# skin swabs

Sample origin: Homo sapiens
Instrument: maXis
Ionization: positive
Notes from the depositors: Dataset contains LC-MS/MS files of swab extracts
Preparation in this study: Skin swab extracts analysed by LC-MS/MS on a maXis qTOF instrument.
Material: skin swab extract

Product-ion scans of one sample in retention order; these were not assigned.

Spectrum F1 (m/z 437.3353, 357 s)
mz:89.0623 int:92; mz:133.1001 int:57; mz:141.0744 int:49; mz:185.1955 int:49; mz:191.1374 int:70; mz:240.2430 int:49; mz:301.2136 int:67; mz:307.1128 int:49; mz:319.2257 int:100; mz:407.2668 int:62

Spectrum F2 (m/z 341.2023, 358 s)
mz:98.9849 int:1; mz:143.0081 int:1; mz:260.1822 int:1; mz:283.2920 int:1; mz:298.1797 int:1; mz:299.0728 int:1; mz:301.2290 int:1; mz:339.2435 int:1; mz:341.2062 int:100

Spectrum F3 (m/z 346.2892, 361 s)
mz:212.2362 int:4; mz:213.2410 int:1; mz:240.2314 int:100; mz:240.2737 int:1; mz:241.2328 int:11; mz:242.2349 int:2; mz:318.2995 int:5; mz:319.3000 int:2

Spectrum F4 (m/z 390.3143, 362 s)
mz:212.2366 int:6; mz:213.2427 int:1; mz:240.2314 int:100; mz:241.2354 int:13; mz:242.2367 int:1; mz:254.2537 int:1; mz:318.2930 int:1; mz:346.2939 int:2; mz:362.3247 int:6

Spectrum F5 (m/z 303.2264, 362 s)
mz:109.1002 int:12; mz:123.1162 int:12; mz:149.1311 int:11; mz:179.1048 int:11; mz:193.1209 int:29; mz:201.1642 int:8; mz:240.2300 int:47; mz:241.2346 int:9; mz:257.2262 int:37; mz:303.2303 int:100

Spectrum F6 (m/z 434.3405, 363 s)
mz:95.0476 int:3; mz:212.2363 int:5; mz:228.1217 int:8; mz:240.2305 int:100; mz:241.2322 int:17; mz:390.3219 int:3; mz:391.3272 int:3; mz:406.3569 int:5; mz:428.2186 int:3; mz:434.3463 int:58

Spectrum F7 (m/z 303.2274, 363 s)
mz:123.1189 int:19; mz:147.1140 int:13; mz:179.1066 int:12; mz:193.1264 int:14; mz:201.1618 int:12; mz:247.1730 int:18; mz:257.2288 int:30; mz:258.2258 int:13; mz:301.2113 int:25; mz:303.2308 int:100

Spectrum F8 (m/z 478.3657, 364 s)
mz:173.1513 int:6; mz:199.0876 int:6; mz:219.1698 int:7; mz:240.2309 int:100; mz:241.2356 int:8; mz:406.3541 int:7; mz:434.3765 int:7; mz:435.3639 int:7; mz:462.3485 int:8; mz:476.3086 int:7

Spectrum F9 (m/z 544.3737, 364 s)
mz:89.0579 int:5; mz:133.0916 int:7; mz:144.0751 int:6; mz:176.1218 int:6; mz:177.1119 int:8; mz:228.1235 int:12; mz:229.1263 int:5; mz:340.0245 int:5; mz:526.6187 int:5; mz:544.3806 int:100

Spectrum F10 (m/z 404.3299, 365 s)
mz:212.2380 int:1; mz:254.2464 int:100; mz:255.2498 int:14; mz:404.3347 int:30

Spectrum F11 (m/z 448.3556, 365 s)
mz:212.2384 int:1; mz:254.2466 int:100; mz:255.2504 int:19; mz:256.2532 int:2; mz:404.3362 int:3; mz:405.3329 int:1; mz:406.3579 int:1; mz:448.3609 int:22

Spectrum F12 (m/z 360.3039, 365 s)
mz:105.0279 int:3; mz:121.1000 int:2; mz:170.0746 int:4; mz:209.1310 int:3; mz:226.2079 int:2; mz:254.2457 int:100; mz:255.2499 int:17; mz:318.2996 int:5; mz:319.3039 int:2; mz:321.2348 int:2

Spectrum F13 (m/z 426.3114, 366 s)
mz:165.0883 int:5; mz:165.1123 int:6; mz:177.1059 int:7; mz:233.1834 int:6; mz:315.1781 int:12; mz:315.2218 int:4; mz:323.2329 int:5; mz:408.2404 int:5; mz:424.3195 int:6; mz:426.3177 int:100

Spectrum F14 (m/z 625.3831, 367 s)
mz:117.0886 int:6; mz:189.1488 int:7; mz:207.1579 int:6; mz:325.2093 int:7; mz:329.2149 int:6; mz:343.2226 int:6; mz:580.4261 int:8; mz:622.0407 int:24; mz:623.0161 int:6; mz:625.3890 int:100

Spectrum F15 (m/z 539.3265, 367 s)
mz:133.0883 int:4; mz:185.1575 int:4; mz:191.1283 int:2; mz:254.2480 int:3; mz:287.0398 int:2; mz:490.3259 int:3; mz:495.3384 int:3; mz:523.3722 int:2; mz:537.2089 int:3; mz:537.3386 int:100

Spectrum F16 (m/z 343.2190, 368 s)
mz:133.9937 int:6; mz:227.1992 int:7; mz:228.1174 int:6; mz:297.2196 int:7; mz:303.2331 int:9; mz:319.1954 int:8; mz:325.2133 int:32; mz:326.2136 int:7; mz:341.2055 int:36; mz:343.2230 int:100

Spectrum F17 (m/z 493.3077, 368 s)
mz:215.2012 int:10; mz:253.1429 int:7; mz:254.2420 int:10; mz:329.1715 int:7; mz:344.2780 int:8; mz:353.2438 int:7; mz:381.2620 int:7; mz:472.3395 int:7; mz:478.3635 int:8; mz:493.3120 int:100

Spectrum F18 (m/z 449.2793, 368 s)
mz:133.0867 int:80; mz:155.0943 int:87; mz:254.2456 int:71; mz:255.2197 int:80; mz:255.2433 int:79; mz:283.2052 int:71; mz:293.0643 int:75; mz:411.1368 int:81; mz:424.2409 int:73; mz:447.3058 int:100

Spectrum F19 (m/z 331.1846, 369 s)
mz:173.0567 int:2; mz:175.0733 int:2; mz:183.0768 int:2; mz:203.1046 int:15; mz:204.1074 int:4; mz:229.1229 int:7; mz:243.1384 int:6; mz:285.1785 int:3; mz:329.2068 int:2; mz:331.1890 int:100

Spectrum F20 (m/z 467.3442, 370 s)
mz:175.1476 int:25; mz:187.1437 int:16; mz:189.1631 int:19; mz:201.1642 int:47; mz:203.1817 int:12; mz:219.1695 int:15; mz:233.1856 int:16; mz:243.2093 int:12; mz:407.3271 int:28; mz:467.3505 int:100

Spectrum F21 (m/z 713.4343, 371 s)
mz:89.0581 int:8; mz:103.0427 int:4; mz:133.0842 int:11; mz:351.2838 int:4; mz:421.2302 int:13; mz:590.8488 int:4; mz:618.4565 int:5; mz:699.3825 int:4; mz:701.6962 int:4; mz:713.4402 int:100

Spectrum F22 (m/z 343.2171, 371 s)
mz:163.0761 int:6; mz:164.0763 int:5; mz:251.1739 int:5; mz:291.0681 int:5; mz:303.0873 int:5; mz:320.6845 int:5; mz:325.2118 int:38; mz:326.2163 int:18; mz:341.2063 int:18; mz:343.2209 int:100

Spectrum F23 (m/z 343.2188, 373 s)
mz:101.0597 int:6; mz:111.1151 int:5; mz:167.1417 int:5; mz:206.2034 int:5; mz:219.1160 int:6; mz:282.2430 int:5; mz:325.2127 int:81; mz:326.2159 int:21; mz:341.2075 int:12; mz:343.2224 int:100

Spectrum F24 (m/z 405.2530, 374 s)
mz:177.1636 int:22; mz:219.1721 int:26; mz:231.2129 int:28; mz:240.2325 int:21; mz:245.1830 int:21; mz:255.2099 int:22; mz:259.2404 int:21; mz:345.2221 int:21; mz:376.3022 int:20; mz:405.2560 int:100

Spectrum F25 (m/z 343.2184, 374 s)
mz:189.1648 int:3; mz:193.1238 int:3; mz:255.2127 int:4; mz:324.2798 int:3; mz:325.2124 int:100; mz:326.2186 int:16; mz:327.2163 int:5; mz:341.2069 int:13; mz:341.2444 int:2; mz:343.2215 int:100

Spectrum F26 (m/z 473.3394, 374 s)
mz:133.0858 int:3; mz:134.1053 int:3; mz:227.1996 int:29; mz:437.3370 int:5; mz:455.3506 int:3; mz:461.8205 int:3; mz:470.3120 int:2; mz:470.3418 int:5; mz:471.3298 int:4; mz:473.3446 int:100

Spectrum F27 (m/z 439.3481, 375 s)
mz:161.0972 int:81; mz:173.1354 int:75; mz:175.1503 int:75; mz:203.1829 int:83; mz:217.1932 int:87; mz:247.1703 int:93; mz:269.1968 int:78; mz:307.1217 int:100; mz:311.2670 int:78; mz:419.2325 int:74

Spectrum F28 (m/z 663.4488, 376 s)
mz:325.2151 int:36; mz:326.2148 int:12; mz:341.2110 int:5; mz:343.2254 int:100; mz:344.2275 int:26; mz:345.2299 int:4; mz:366.2412 int:5; mz:384.2482 int:11; mz:661.3959 int:9; mz:661.8898 int:4

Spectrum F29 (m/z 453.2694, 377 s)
mz:133.0915 int:9; mz:177.1082 int:8; mz:183.1645 int:9; mz:227.2017 int:100; mz:228.2029 int:11; mz:243.2298 int:8; mz:267.1732 int:8; mz:411.1408 int:18; mz:435.3374 int:9; mz:451.3555 int:37

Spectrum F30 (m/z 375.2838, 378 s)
mz:135.9268 int:37; mz:163.1504 int:65; mz:227.1534 int:58; mz:227.1980 int:100; mz:297.2484 int:53; mz:330.2999 int:48; mz:339.2702 int:51; mz:357.2798 int:84; mz:358.2838 int:56; mz:373.2285 int:43

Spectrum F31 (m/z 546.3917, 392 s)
mz:121.0635 int:7; mz:133.0858 int:10; mz:177.1098 int:6; mz:228.1189 int:12; mz:247.2053 int:7; mz:291.2296 int:9; mz:403.2284 int:8; mz:529.3708 int:56; mz:530.3740 int:15; mz:546.3977 int:100

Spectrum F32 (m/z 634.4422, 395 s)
mz:133.0845 int:8; mz:165.0948 int:3; mz:177.1116 int:8; mz:237.1316 int:3; mz:247.2052 int:4; mz:291.2377 int:6; mz:335.2531 int:5; mz:617.4258 int:15; mz:618.4243 int:7; mz:634.4510 int:100

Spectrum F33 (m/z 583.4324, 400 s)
mz:133.0843 int:58; mz:177.1079 int:23; mz:221.1311 int:20; mz:240.2306 int:23; mz:257.2429 int:20; mz:415.2464 int:20; mz:539.4202 int:21; mz:549.3065 int:28; mz:564.4706 int:18; mz:583.4358 int:100

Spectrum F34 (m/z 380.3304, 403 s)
mz:89.0592 int:5; mz:133.0847 int:5; mz:177.1096 int:4; mz:195.1222 int:13; mz:257.2451 int:3; mz:319.2815 int:3; mz:363.3086 int:100; mz:364.3118 int:21; mz:365.3170 int:2; mz:380.3359 int:2

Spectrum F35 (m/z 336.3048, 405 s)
mz:89.0601 int:14; mz:133.0850 int:13; mz:151.0756 int:6; mz:151.0962 int:36; mz:151.1387 int:6; mz:153.0983 int:6; mz:207.1328 int:6; mz:258.2404 int:6; mz:319.2844 int:100; mz:320.2914 int:19

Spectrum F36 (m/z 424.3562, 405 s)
mz:133.0841 int:19; mz:147.1291 int:7; mz:172.1920 int:8; mz:177.1053 int:9; mz:205.1419 int:7; mz:213.2166 int:8; mz:219.2070 int:6; mz:407.3354 int:100; mz:408.3402 int:14; mz:424.3622 int:17

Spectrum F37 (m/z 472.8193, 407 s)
mz:89.0625 int:50; mz:133.0838 int:57; mz:144.0767 int:58; mz:210.1189 int:30; mz:254.1395 int:40; mz:315.1790 int:76; mz:373.2075 int:100; mz:373.7145 int:62; mz:455.3250 int:78; mz:471.1810 int:31

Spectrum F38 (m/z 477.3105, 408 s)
mz:177.1094 int:7; mz:186.0848 int:4; mz:359.3027 int:5; mz:384.7413 int:5; mz:430.2969 int:5; mz:450.2733 int:5; mz:474.3499 int:9; mz:475.3039 int:35; mz:475.8033 int:22; mz:477.3152 int:100

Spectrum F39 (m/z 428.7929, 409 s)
mz:133.0854 int:46; mz:174.0926 int:23; mz:228.1300 int:24; mz:265.1689 int:33; mz:271.1541 int:59; mz:276.1475 int:23; mz:329.1823 int:100; mz:329.6848 int:60; mz:393.2147 int:28; mz:416.2563 int:28

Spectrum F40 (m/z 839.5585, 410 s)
mz:135.0810 int:4; mz:371.1595 int:4; mz:372.2315 int:4; mz:481.2911 int:4; mz:525.0841 int:5; mz:751.4840 int:4; mz:775.0007 int:4; mz:836.5370 int:6; mz:837.5568 int:23; mz:839.5656 int:100

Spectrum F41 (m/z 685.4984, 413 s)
mz:89.0577 int:18; mz:133.0876 int:23; mz:134.0921 int:8; mz:177.1122 int:11; mz:228.1270 int:12; mz:503.3041 int:100; mz:504.3016 int:23; mz:505.3229 int:5; mz:682.4258 int:7; mz:685.5043 int:7

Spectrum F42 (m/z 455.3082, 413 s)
mz:119.0631 int:13; mz:133.0828 int:13; mz:163.1476 int:24; mz:183.1088 int:15; mz:185.0979 int:12; mz:187.1537 int:14; mz:233.1516 int:13; mz:439.3487 int:13; mz:453.2973 int:37; mz:455.3144 int:100

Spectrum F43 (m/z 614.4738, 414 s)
mz:89.0598 int:21; mz:133.0858 int:82; mz:134.0868 int:6; mz:177.1115 int:37; mz:371.2224 int:8; mz:415.2526 int:100; mz:416.2567 int:24; mz:417.2643 int:8; mz:597.4552 int:12; mz:598.4535 int:6

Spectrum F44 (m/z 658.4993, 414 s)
mz:133.0848 int:15; mz:134.0924 int:4; mz:177.1112 int:8; mz:221.1392 int:3; mz:365.8917 int:3; mz:415.2443 int:5; mz:459.2283 int:3; mz:459.2800 int:21; mz:460.2878 int:5; mz:658.5089 int:100

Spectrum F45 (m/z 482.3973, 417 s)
mz:89.0581 int:4; mz:133.0870 int:14; mz:134.0885 int:4; mz:177.1104 int:10; mz:195.1218 int:4; mz:283.1737 int:100; mz:284.1794 int:15; mz:285.1732 int:3; mz:465.3768 int:15; mz:482.4028 int:37

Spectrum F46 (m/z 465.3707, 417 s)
mz:89.0595 int:11; mz:133.0852 int:23; mz:177.1112 int:21; mz:191.1246 int:3; mz:195.1205 int:4; mz:214.2504 int:4; mz:283.1740 int:100; mz:284.1796 int:12; mz:285.1823 int:2; mz:298.3473 int:4

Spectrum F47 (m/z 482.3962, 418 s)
mz:83.0828 int:2; mz:89.0611 int:4; mz:125.1326 int:4; mz:133.0856 int:15; mz:177.1118 int:5; mz:283.1737 int:100; mz:284.1733 int:4; mz:465.3708 int:15; mz:466.3885 int:5; mz:482.4019 int:43

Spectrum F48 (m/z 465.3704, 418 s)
mz:89.0567 int:13; mz:133.0869 int:8; mz:177.1091 int:21; mz:195.1220 int:8; mz:212.2446 int:8; mz:283.1739 int:100; mz:284.1796 int:17; mz:298.3449 int:15; mz:449.3172 int:8; mz:463.2925 int:10

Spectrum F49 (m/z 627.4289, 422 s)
mz:147.0995 int:9; mz:185.1889 int:9; mz:215.2052 int:6; mz:229.2121 int:19; mz:273.2386 int:6; mz:287.2540 int:12; mz:325.2129 int:100; mz:326.2197 int:10; mz:366.2367 int:18; mz:625.4920 int:15

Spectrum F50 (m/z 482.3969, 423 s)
mz:89.0586 int:12; mz:133.0869 int:7; mz:151.0242 int:3; mz:177.1099 int:6; mz:271.2639 int:3; mz:283.1781 int:6; mz:465.3786 int:100; mz:466.3813 int:26; mz:467.3842 int:6; mz:482.4030 int:49

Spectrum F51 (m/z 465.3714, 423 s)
mz:89.0609 int:24; mz:133.0860 int:34; mz:214.2471 int:16; mz:221.1348 int:10; mz:268.2594 int:9; mz:271.2617 int:14; mz:283.1701 int:58; mz:298.3404 int:17; mz:421.3530 int:14; mz:465.3778 int:100

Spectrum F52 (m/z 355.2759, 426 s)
mz:79.0034 int:22; mz:97.0478 int:25; mz:140.0909 int:21; mz:147.0841 int:22; mz:212.2408 int:19; mz:313.2917 int:41; mz:331.3014 int:100; mz:332.3075 int:63; mz:333.3143 int:43; mz:353.2863 int:19

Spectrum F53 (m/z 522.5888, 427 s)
mz:89.0597 int:2; mz:139.1485 int:2; mz:212.2027 int:2; mz:229.2201 int:3; mz:250.1858 int:2; mz:270.3125 int:3; mz:271.3107 int:2; mz:520.3165 int:3; mz:520.5805 int:3; mz:522.5964 int:100

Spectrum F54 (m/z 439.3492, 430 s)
mz:133.1001 int:82; mz:177.1148 int:74; mz:191.1763 int:96; mz:204.1825 int:100; mz:217.1920 int:79; mz:236.1936 int:79; mz:249.1825 int:99; mz:254.1990 int:73; mz:309.1283 int:87; mz:400.9985 int:76

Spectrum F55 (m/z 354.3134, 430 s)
mz:100.9900 int:12; mz:101.0447 int:11; mz:129.0724 int:9; mz:186.9800 int:10; mz:295.2843 int:18; mz:313.2950 int:13; mz:331.2977 int:54; mz:332.3020 int:27; mz:336.3069 int:11; mz:354.3169 int:100

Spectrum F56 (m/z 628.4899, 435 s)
mz:89.0596 int:36; mz:133.0863 int:21; mz:177.1120 int:14; mz:231.1505 int:10; mz:415.2541 int:26; mz:471.9762 int:9; mz:480.8116 int:10; mz:497.3643 int:25; mz:546.3967 int:11; mz:628.4960 int:100

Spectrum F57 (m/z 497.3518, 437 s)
mz:89.0596 int:5; mz:133.0851 int:25; mz:177.1135 int:7; mz:283.1739 int:100; mz:284.1773 int:18; mz:285.1793 int:3; mz:301.2173 int:3; mz:479.3969 int:12; mz:495.5811 int:4; mz:497.3575 int:41

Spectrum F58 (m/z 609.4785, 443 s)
mz:135.1179 int:10; mz:177.1626 int:7; mz:259.2410 int:100; mz:260.2423 int:16; mz:287.2345 int:9; mz:305.2474 int:48; mz:306.2527 int:10; mz:346.2789 int:4; mz:605.9102 int:4; mz:606.9032 int:5

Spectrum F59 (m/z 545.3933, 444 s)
mz:113.1326 int:3; mz:147.1163 int:4; mz:229.2189 int:3; mz:272.1980 int:3; mz:288.2663 int:3; mz:294.3144 int:3; mz:487.2972 int:4; mz:542.5641 int:18; mz:543.5647 int:14; mz:545.3998 int:100

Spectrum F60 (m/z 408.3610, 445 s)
mz:89.0618 int:2; mz:133.0842 int:4; mz:151.0958 int:3; mz:177.1082 int:3; mz:195.1219 int:11; mz:285.2767 int:2; mz:347.3152 int:8; mz:391.3415 int:100; mz:392.3432 int:27; mz:393.3433 int:2
